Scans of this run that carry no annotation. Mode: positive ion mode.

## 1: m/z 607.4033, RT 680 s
141.9628 13
142.0009 15
173.9928 14
184.0106 22
188.0037 23
198.0250 13
309.2645 12
310.1439 42
311.1536 24
312.1601 22
329.1639 26
347.1724 22
351.2127 100
352.2178 16

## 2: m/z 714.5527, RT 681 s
117.0853 25
133.0798 25
169.1892 100
175.1278 28
177.1076 21
184.0661 89
213.2131 60
257.2412 32
271.2540 21
301.2617 71
302.2703 27
447.3499 26
676.2933 28
714.5457 33

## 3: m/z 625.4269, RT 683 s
331.9475 3
351.9525 3
393.9657 6
413.9698 5
415.9669 3
455.9799 4
475.9871 5
477.9810 7
539.9982 14
541.0007 5
542.0007 3
558.0109 6
622.0204 100
623.0237 36

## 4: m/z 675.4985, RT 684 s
107.9602 1
109.1013 1
120.0823 1
149.9575 2
206.7735 2
302.2860 2
314.2813 1
319.9200 3
320.0267 2
336.8489 2
369.2148 2
387.1891 1
661.2097 2
675.4995 100

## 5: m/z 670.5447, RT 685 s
117.0900 18
135.1041 17
169.1947 100
177.1132 21
213.2232 24
215.1751 18
227.0611 21
230.0195 20
257.2445 57
301.2734 36
430.2206 25
439.5322 17
622.0291 56
623.0354 29

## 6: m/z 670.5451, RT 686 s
117.0894 16
129.0891 16
161.1157 20
169.1938 40
175.1322 27
177.1108 49
257.2431 100
258.2482 30
301.2664 18
310.1631 16
540.0026 17
551.5859 15
622.0303 85
623.0292 24

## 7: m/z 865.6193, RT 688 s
112.0528 3
117.0909 3
131.0797 3
204.0927 5
231.1335 4
287.1731 4
346.1685 3
631.1817 4
657.3821 3
661.0620 3
665.0648 4
709.9772 4
739.9426 4
865.6203 100

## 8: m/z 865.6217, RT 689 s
125.0381 5
133.0817 5
199.1028 5
205.1135 5
213.0404 5
342.2556 5
469.2319 7
488.2902 5
540.0413 5
546.7324 5
555.1588 5
567.1332 5
596.2950 5
865.6208 100

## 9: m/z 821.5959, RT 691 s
124.0863 3
136.0741 4
155.0957 3
161.1142 3
184.0704 3
195.0812 2
213.2203 3
265.1411 3
451.1945 2
460.6553 3
519.6533 3
565.6383 3
729.3987 3
821.5966 100

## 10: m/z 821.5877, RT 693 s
133.0820 2
169.0231 2
184.0730 3
258.2385 2
282.9786 2
301.2717 2
427.0618 2
427.2508 2
474.1750 2
519.2539 2
605.1270 2
739.7952 2
817.6180 3
821.5883 100

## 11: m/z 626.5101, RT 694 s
169.1937 28
175.1297 10
213.2187 26
214.2183 9
257.2421 12
289.9379 10
301.2701 26
302.2719 10
343.2150 12
539.9966 9
540.9973 20
622.0237 9
623.0219 100
624.0242 57

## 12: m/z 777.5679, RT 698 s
129.1009 1
133.0830 1
160.0911 1
182.9703 1
184.0712 6
206.0623 1
227.1853 1
286.9753 1
656.9177 1
703.9194 1
713.5773 1
726.4371 1
775.4285 1
777.5677 100

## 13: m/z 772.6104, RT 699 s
117.0889 12
124.9962 9
133.0848 15
169.1927 13
175.1293 8
177.1091 8
184.0717 100
185.0742 13
213.2217 10
221.1366 11
257.2477 18
301.2725 28
302.2744 8
772.6143 11

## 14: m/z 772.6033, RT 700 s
113.1297 10
117.0875 8
133.0853 11
169.1915 15
175.1297 8
177.1083 9
184.0701 100
213.2193 14
221.1334 10
235.1552 8
257.2447 11
301.2659 25
447.3613 10
772.5963 11

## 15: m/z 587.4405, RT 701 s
226.1209 2
228.1175 2
240.1230 2
271.1023 2
271.1377 5
272.1410 2
282.1113 2
286.1300 6
299.1341 82
300.1383 26
301.1416 4
587.4397 100

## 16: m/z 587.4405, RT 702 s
144.0274 1
211.0832 2
212.1293 1
226.1096 1
227.1110 1
239.1080 1
271.1378 2
272.1408 1
286.1253 2
299.1334 47
300.1375 14
301.1372 3
584.2564 1
587.4401 100

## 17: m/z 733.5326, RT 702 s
124.9958 4
138.0574 3
184.0699 84
185.0707 4
257.1363 3
275.0456 2
309.2201 2
315.1804 3
331.1958 2
339.2796 5
450.2477 2
527.1183 3
729.0352 2
733.5317 100

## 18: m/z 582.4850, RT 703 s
169.1917 3
257.1286 3
257.2406 6
271.1379 4
286.1259 10
287.1316 2
299.1340 100
300.1357 12
315.2844 2

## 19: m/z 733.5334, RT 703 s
104.1027 1
119.0419 1
166.0849 1
181.0426 1
183.9508 1
184.0699 43
185.0722 5
221.0968 1
247.2777 1
313.2034 1
340.2790 1
472.0587 1
509.5007 1
733.5320 100

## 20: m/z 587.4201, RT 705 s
239.1118 1
254.1030 1
271.1291 1
286.1127 1
299.1236 16
300.1257 6
301.1304 1
302.1392 1
587.4197 100

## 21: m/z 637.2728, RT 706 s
147.1078 9
189.1521 5
239.0336 9
295.0949 5
337.0056 30
338.0098 5
393.0673 33
394.0693 5
469.0944 7
525.1526 44
526.1550 12
581.2134 100
582.2154 27
637.2730 30

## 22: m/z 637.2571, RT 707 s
147.1055 8
239.0284 7
295.0871 4
336.9975 37
338.0017 4
393.0558 37
394.0583 8
469.0814 7
525.1387 38
526.1426 11
581.1987 100
582.2001 32
583.2028 6
637.2556 29

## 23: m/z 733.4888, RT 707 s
124.9894 1
129.0886 1
184.0586 14
185.0612 2
638.2587 1
733.4877 100

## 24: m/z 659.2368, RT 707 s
129.0954 3
139.0223 3
139.9637 2
142.0005 3
235.0646 2
279.7928 2
391.1366 4
581.2034 3
586.9248 3
616.3763 4
622.1092 3
639.2723 6
641.1319 3
659.2376 100

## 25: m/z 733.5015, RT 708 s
98.9771 1
101.0649 1
184.0615 17
185.0645 2
733.5016 100

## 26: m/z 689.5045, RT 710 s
134.0827 2
184.0689 3
186.0782 2
207.0620 2
215.1193 2
262.1223 2
327.2760 2
339.0363 2
379.4465 2
383.2446 2
450.3474 2
604.6927 2
650.3167 2
689.5052 100

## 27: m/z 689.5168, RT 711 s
138.0546 2
142.0584 1
144.0865 1
148.0359 1
266.1746 1
325.1790 1
332.1449 1
355.2179 1
503.4416 1
561.5846 1
601.6074 1
613.9666 1
646.1873 1
689.5164 100

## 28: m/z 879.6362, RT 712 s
111.0765 2
125.0292 2
129.1036 3
131.1093 3
136.0829 2
157.0999 2
177.1135 2
244.2553 2
296.0325 2
393.1302 2
547.8765 2
625.1685 2
686.7178 2
879.6371 100

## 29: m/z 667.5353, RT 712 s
57.0686 9
103.0764 10
117.0923 15
127.1439 11
131.0683 10
171.1073 9
213.2224 13
257.2926 9
301.2704 14
540.0023 20
542.6268 9
558.0096 11
622.0280 100
623.0295 14

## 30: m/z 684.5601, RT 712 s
113.1349 33
131.1025 30
133.0864 33
169.1933 100
188.1069 25
191.1275 29
203.0745 27
213.2176 53
257.2419 48
301.2744 97
302.2801 39
360.3125 26
622.0164 27
684.5585 52

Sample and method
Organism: Homo sapiens
Instrument: maXis
Study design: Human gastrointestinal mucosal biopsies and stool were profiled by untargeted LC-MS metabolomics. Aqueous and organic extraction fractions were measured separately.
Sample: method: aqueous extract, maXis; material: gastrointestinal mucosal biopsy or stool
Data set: Human dataset
